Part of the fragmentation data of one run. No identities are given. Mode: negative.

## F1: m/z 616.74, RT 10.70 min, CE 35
364.54 183
418.85 139
447.95 57
448.76 742
464.37 95
532.52 999

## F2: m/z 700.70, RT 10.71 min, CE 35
280.80 27
364.76 228
380.71 52
448.58 343
464.53 72
532.53 999
548.43 58
616.38 986

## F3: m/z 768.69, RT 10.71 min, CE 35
348.60 120
385.14 251
403.19 172
444.24 225
516.49 493
524.15 182
532.61 144
600.50 999
616.57 254
684.25 737

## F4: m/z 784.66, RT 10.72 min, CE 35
280.97 251
364.49 130
448.28 144
520.12 186
532.32 999
602.72 120
616.46 932
699.79 260
700.49 950
703.07 201

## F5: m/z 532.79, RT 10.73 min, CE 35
280.67 184
296.82 26
364.25 326
364.99 352
371.13 30
448.51 999

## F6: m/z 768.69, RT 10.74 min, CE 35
385.06 311
403.11 393
432.33 218
444.12 454
516.05 231
516.67 640
532.61 166
600.25 602
683.74 268
684.35 999

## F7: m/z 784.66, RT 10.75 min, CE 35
381.05 39
448.71 166
518.72 35
532.59 511
548.27 116
592.00 131
616.63 999
623.08 63
700.37 746
703.40 47

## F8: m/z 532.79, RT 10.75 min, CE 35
196.92 77
280.73 153
297.05 39
364.58 999
448.71 944

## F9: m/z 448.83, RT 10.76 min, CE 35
196.97 57
280.74 161
296.83 24
364.09 185
364.73 999
439.22 37

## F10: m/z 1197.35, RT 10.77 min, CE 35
545.61 220
547.33 429
711.22 397
963.51 254
972.95 595
1065.50 84
1071.42 999

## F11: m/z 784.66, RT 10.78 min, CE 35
364.53 163
443.26 79
448.39 117
532.54 364
548.26 55
606.41 48
616.59 688
700.27 999
701.03 51
738.00 65

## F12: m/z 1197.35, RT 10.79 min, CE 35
504.14 486
547.24 300
611.39 171
691.08 366
872.59 469
974.62 630
997.12 434
1016.72 375
1134.82 999
1178.14 429

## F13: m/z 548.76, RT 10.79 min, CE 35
165.24 27
296.53 82
380.54 561
381.17 64
464.52 999

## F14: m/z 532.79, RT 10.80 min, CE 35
196.72 34
280.81 418
364.59 913
365.32 82
448.56 999

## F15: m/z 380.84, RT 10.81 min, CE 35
128.82 68
212.86 66
296.81 999

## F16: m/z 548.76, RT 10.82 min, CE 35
296.90 183
380.67 554
464.45 999

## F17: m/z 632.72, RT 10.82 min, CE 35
296.82 84
380.51 272
464.47 515
548.48 999

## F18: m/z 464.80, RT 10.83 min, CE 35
284.17 49
296.75 179
302.09 24
354.20 24
380.54 999
446.29 251
447.29 24

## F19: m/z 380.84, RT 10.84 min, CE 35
128.92 52
212.79 43
296.73 999

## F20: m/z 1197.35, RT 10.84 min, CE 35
873.15 390
1154.14 999

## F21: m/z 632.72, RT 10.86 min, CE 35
296.67 91
380.64 283
463.85 45
464.48 496
547.91 105
548.52 999

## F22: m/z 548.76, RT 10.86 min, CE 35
165.16 24
212.98 41
296.64 44
380.69 492
386.23 20
464.43 999

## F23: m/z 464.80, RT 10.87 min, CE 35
284.28 101
296.63 245
302.17 60
356.35 25
379.97 66
380.59 999
446.26 320
447.15 43

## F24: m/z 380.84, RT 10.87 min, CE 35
128.81 79
212.76 107
268.17 29
270.19 32
296.76 999

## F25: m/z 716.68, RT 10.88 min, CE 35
296.67 60
380.60 274
463.79 34
464.55 428
547.86 61
548.57 999
554.77 21
631.77 237
632.52 625

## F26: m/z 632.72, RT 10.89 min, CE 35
296.73 63
380.72 276
464.45 484
548.38 999
549.04 29

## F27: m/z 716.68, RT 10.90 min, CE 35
296.60 79
380.59 258
464.51 409
537.15 20
548.02 234
548.63 992
629.89 22
631.88 441
632.56 999

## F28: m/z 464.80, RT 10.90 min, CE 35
296.77 269
380.12 116
380.74 999

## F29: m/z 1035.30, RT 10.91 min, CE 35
344.50 516
446.43 216
709.27 478
736.47 479
951.43 999
988.88 262
1017.50 428

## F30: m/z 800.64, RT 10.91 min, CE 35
296.93 45
380.74 118
464.51 259
548.57 720
558.51 45
632.41 999
681.38 26
715.79 232
716.60 578
753.69 31

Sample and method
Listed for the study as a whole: food metagenome, blank sample
Acquired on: LTQ-FT (Thermo Fisher Scientific)
Sample: food: Honey; organism: food metagenome
Title: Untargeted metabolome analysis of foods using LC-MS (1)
